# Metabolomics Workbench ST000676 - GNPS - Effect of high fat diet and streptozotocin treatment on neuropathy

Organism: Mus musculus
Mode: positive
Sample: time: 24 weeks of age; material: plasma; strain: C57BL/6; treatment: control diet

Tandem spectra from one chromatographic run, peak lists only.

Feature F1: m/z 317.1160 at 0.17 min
59.0621|2  88.1112|2  98.9738|4  128.9516|7  196.9385|2  210.9923|2  214.9511|2  256.9606|50  257.9735|2  274.9700|2  282.2048|2  282.2423|3  299.1555|2  300.1719|2  317.1116|100

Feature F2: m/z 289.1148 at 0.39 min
61.9974|2  87.9770|2  105.0030|41  112.8945|2  114.8918|2  149.0157|2  207.0103|3  207.0574|1  229.0769|1  236.1747|2  245.1185|2  289.1114|100

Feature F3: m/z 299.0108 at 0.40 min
135.0020|100  186.9980|4  217.0050|7  217.0804|11  299.0094|54

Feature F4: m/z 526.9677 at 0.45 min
136.9387|45  160.9037|9  187.0012|8  198.9567|19  199.0749|12  202.9715|7  218.9459|25  249.0527|27  262.9177|9  264.9747|6  280.9592|10  300.9495|100  301.1265|81  362.9629|28  362.9873|8  363.0767|26  385.0425|16  385.0707|12  407.0300|8  410.1663|13  444.9632|7  445.0314|8  467.0183|12  467.0501|83  467.1177|12  467.2097|32  467.2408|7  526.9706|53

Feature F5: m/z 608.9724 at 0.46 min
135.0042|11  136.9411|4  284.9698|6  301.1415|100  362.9576|4  382.9516|5  383.0205|6  383.0526|9  383.1244|64  385.0509|3  407.0292|4  409.1745|6  444.9788|3  467.0315|4  467.0508|16  489.0444|5  526.9754|6  527.0763|12  548.9353|4  548.9968|5  549.0546|24  549.0878|5  549.2478|20

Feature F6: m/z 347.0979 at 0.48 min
120.9661|100  287.0778|87  347.1017|65

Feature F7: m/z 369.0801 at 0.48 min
95.0828|1  104.9905|1  105.0675|2  112.8956|1  120.9622|2  142.9412|2  201.0868|1  204.9677|1  211.0636|1  231.0892|1  269.0817|1  279.0031|1  286.9594|1  287.0691|1  287.0892|4  287.1262|12  287.1596|2  301.1422|11  303.1273|1  309.0600|4  309.0844|1  309.1022|1  309.1372|1  309.1670|1  333.1275|1  337.1070|1  351.0854|1  369.0763|100

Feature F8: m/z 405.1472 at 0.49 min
105.0703|22  106.0736|13  121.0650|17  122.0682|10  129.0540|3  147.0645|4  267.1227|6  268.1269|11  370.1730|4  387.1811|4  388.1850|100  405.1504|96

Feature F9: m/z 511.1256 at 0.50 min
144.9284|1  284.9706|1  285.0262|1  285.1436|21  369.0724|2  427.1350|1  437.1932|1  449.1226|1  451.0753|2  451.2503|1  453.1705|11  511.1287|100

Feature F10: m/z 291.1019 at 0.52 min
64.9787|29  97.0654|1  109.0984|1  144.9278|5  146.9195|2  150.9745|4  175.0312|1  184.9170|3  185.1128|1  190.0711|2  217.0989|1  228.8933|1  231.1302|1  233.0761|2  238.0152|2  245.1884|1  250.1427|2  256.1225|2  256.1440|1  259.1253|2  273.1440|1  273.1825|4  274.1713|3  291.1001|100

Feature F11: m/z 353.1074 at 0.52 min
104.9915|10  152.9622|3  247.1331|1  271.1024|29  271.1354|2  275.1314|2  293.0851|48  293.1422|4  311.0962|3  318.1629|2  335.0927|1  353.1047|100

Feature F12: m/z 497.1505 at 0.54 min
271.0495|1  271.1021|19  437.1915|19  439.2013|2  459.1753|1  461.1716|1  495.5678|1  497.1510|100

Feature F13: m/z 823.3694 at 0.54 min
409.1609|43  437.1923|100  823.3661|24

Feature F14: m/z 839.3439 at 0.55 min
425.1349|58  453.1659|100  839.3400|12

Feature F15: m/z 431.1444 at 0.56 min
105.0689|3  119.0884|4  129.0544|3  133.0634|100  151.0724|4  279.1237|19  281.1370|4  297.1319|88  369.0869|4  371.0722|4  413.3131|3  414.1840|9  415.2089|13  431.1449|32

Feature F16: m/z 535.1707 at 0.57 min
431.1435|4  437.1919|5  453.1693|100

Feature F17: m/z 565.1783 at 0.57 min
150.1154|3  271.0956|3  287.1596|8  317.1082|4  317.1270|6  338.9579|4  339.0923|4  339.1495|5  339.1981|12  437.1957|6  437.2122|8  453.1657|100  461.1786|11  502.9571|5  565.1853|12

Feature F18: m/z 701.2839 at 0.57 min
437.1941|100  453.1664|80  455.1666|4  581.2400|8  701.2916|34

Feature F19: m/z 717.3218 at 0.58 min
437.1939|100  438.1968|29  439.2020|24  453.1656|43  717.3295|17

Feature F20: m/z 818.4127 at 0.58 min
119.0847|10  281.1375|7  387.1805|31  404.2068|21  415.2112|100  432.2381|56  818.4139|30

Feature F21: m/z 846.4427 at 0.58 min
119.0848|14  135.0796|6  281.1384|14  295.1179|5  397.2018|5  415.2115|100  432.2379|57  846.4443|20

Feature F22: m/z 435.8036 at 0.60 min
108.0875|3  119.0847|27  120.0872|25  121.0908|11  135.0789|11  136.0825|15  137.0841|4  138.0850|3  229.0043|6  283.1422|6  284.1440|3  284.1609|4  298.1208|4  401.2123|4  417.2203|7  418.2226|100  419.1830|4  419.2239|35

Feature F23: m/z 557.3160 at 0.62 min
101.1107|5  104.9932|5  143.1171|100  143.1537|50  271.0998|11  331.1137|12  331.1337|8  374.2433|4  437.1988|43  440.2130|4  495.1393|8  497.2083|20  497.2426|5  497.3292|3  498.2234|3  504.1210|5  513.2058|4  521.1837|3  539.1430|4  557.3148|73

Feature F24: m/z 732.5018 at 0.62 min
318.2998|100  437.1910|9  438.1939|10  453.1660|42  454.1717|60

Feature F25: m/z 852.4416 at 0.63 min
437.1934|100  438.1980|98

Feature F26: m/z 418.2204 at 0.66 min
119.0845|39  120.0878|36  121.0906|9  122.0940|2  133.0650|2  135.0808|5  136.0830|3  267.1210|2  282.1506|1  283.1464|3  284.1460|2  359.2184|2  383.2231|2  401.2050|3  401.2409|1  418.2185|100

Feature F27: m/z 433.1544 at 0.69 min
69.0345|5  91.0541|4  107.0852|10  108.0885|6  111.0436|3  119.0846|100  120.0878|74  129.0539|8  133.0639|5  135.0795|57  136.0830|39  147.0643|8  281.1382|21  282.1415|28  295.1176|4  296.1209|6  398.2050|10  414.8925|4  415.2120|16  416.2150|61

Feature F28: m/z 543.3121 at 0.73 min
87.0553|5  128.1176|4  129.0610|3  129.1013|75  129.1355|4  239.1602|2  327.1982|14  328.2080|6  435.7991|4  437.1928|58  481.1776|3  499.1756|4  508.3873|5  525.2700|2  526.4014|7  543.3096|100

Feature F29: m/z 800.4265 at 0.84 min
119.0846|9  281.1371|6  313.1190|11  369.1825|62  386.2083|38  415.2123|100  432.2388|28  800.4163|31

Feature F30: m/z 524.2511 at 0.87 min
331.1310|10  377.0937|5  387.1941|7  395.1004|20  433.1562|7  451.1660|100  507.2287|8  524.2543|24

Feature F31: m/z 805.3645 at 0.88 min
391.1705|13  437.1937|100  805.3713|40

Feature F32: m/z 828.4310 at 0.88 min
119.0849|10  263.1272|15  397.2010|85  414.2275|100  415.2127|22  432.2376|10  828.4324|30

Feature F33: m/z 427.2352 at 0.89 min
59.0619|21  59.0901|1  119.0835|2  262.9752|2  283.1647|1  284.1744|1  284.1883|1  344.9854|1  367.2420|1  383.1786|1  409.3091|1  410.3088|1  410.3258|3  427.2357|100

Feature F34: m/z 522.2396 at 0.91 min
260.9918|4  337.0235|9  385.1650|4  393.0871|38  449.1500|100  460.1822|4  505.2216|21  522.2402|28

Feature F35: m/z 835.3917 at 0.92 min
419.1838|4  420.1886|4  421.2088|100  437.1940|98  835.4022|91

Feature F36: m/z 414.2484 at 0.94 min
107.0846|5  119.0849|87  129.0540|5  133.0640|7  135.0797|19  159.1162|3  199.1106|3  207.1008|5  217.1211|4  247.1317|5  263.1277|41  397.2015|100

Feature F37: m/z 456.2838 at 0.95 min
59.0619|100  60.0661|11  60.0820|5  88.1122|31  119.0839|24  156.1377|12  261.1111|10  263.1266|7  397.2032|10  403.3115|6  439.2405|8  439.2614|8  439.3403|4

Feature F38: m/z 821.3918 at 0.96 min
407.1834|100  437.1936|93  453.1686|5  479.2404|6  821.3870|60

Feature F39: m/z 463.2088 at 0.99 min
59.0627|13  227.0252|1  301.1296|2  341.0063|1  342.0201|1  359.1710|1  380.1934|2  381.1041|1  403.1246|1  403.1444|3  403.2089|1  407.0894|1  418.2255|3  419.1269|1  421.1622|1  421.1984|1  422.1806|10  430.0853|4  433.1864|4  433.2045|1  445.3190|1  445.3445|2  446.1135|1  446.1433|2  446.2120|3  446.2297|2  463.2130|100

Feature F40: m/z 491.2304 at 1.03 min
59.0628|17  88.1110|1  104.1051|1  119.0859|2  120.0932|1  135.0805|1  146.9803|1  279.1204|1  286.2500|1  309.1974|1  322.1664|1  340.1866|2  341.2404|1  377.3328|1  394.3561|1  416.1985|1  429.1556|1  431.1945|1  431.2207|1  431.2502|1  432.2216|11  450.1227|1  456.2504|4  473.3703|2  474.2550|1  474.2941|1  474.3477|1  491.2337|100

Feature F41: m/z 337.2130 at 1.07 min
59.0619|100  133.0637|15  159.1183|5  187.1105|5  277.1483|13  279.0871|4  337.2111|86

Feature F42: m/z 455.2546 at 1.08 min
59.0620|31  263.1270|1  438.3383|1  455.2541|100

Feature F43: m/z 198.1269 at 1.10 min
130.0646|2  140.0635|2  142.0651|4  143.0724|4  154.0651|2  165.0723|3  166.0634|1  167.0723|24  168.0805|11  180.0772|4  181.0856|3  182.0944|45  183.1035|1  196.1093|2  198.1268|100

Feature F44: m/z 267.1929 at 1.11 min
72.0479|4  80.9760|7  98.9841|100  155.0462|21  164.9575|4  211.1080|27

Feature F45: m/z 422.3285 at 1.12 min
67.0564|1  85.0283|4  85.0415|1  127.1151|1  175.0131|1  211.1977|1  254.9860|1  293.0294|4  320.1937|1  321.2376|1  349.1033|8  381.2643|1  387.3139|1  405.1373|2  405.1620|5  405.1852|4  405.2950|1  422.3278|100

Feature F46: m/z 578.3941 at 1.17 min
184.0728|35  502.3299|4  520.3405|100  566.3202|3  578.3941|17

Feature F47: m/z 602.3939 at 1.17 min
184.0730|27  526.3298|5  544.3412|100  602.3945|18

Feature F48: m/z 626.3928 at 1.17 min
184.0729|17  550.3308|7  568.3408|100  626.3950|15

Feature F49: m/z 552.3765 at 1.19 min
184.0720|11  476.3154|6  494.3246|100  552.3752|17

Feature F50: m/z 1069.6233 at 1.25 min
544.3401|100  568.3392|24  1069.6366|95

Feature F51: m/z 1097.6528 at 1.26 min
483.2467|2  507.2473|2  520.3383|5  542.3238|17  543.3240|2  544.3411|8  566.3228|16  567.3302|2  568.3390|4  571.3528|2  590.3207|9  1039.6782|48  1061.6539|13  1085.6558|36  1086.6561|4  1097.6501|100
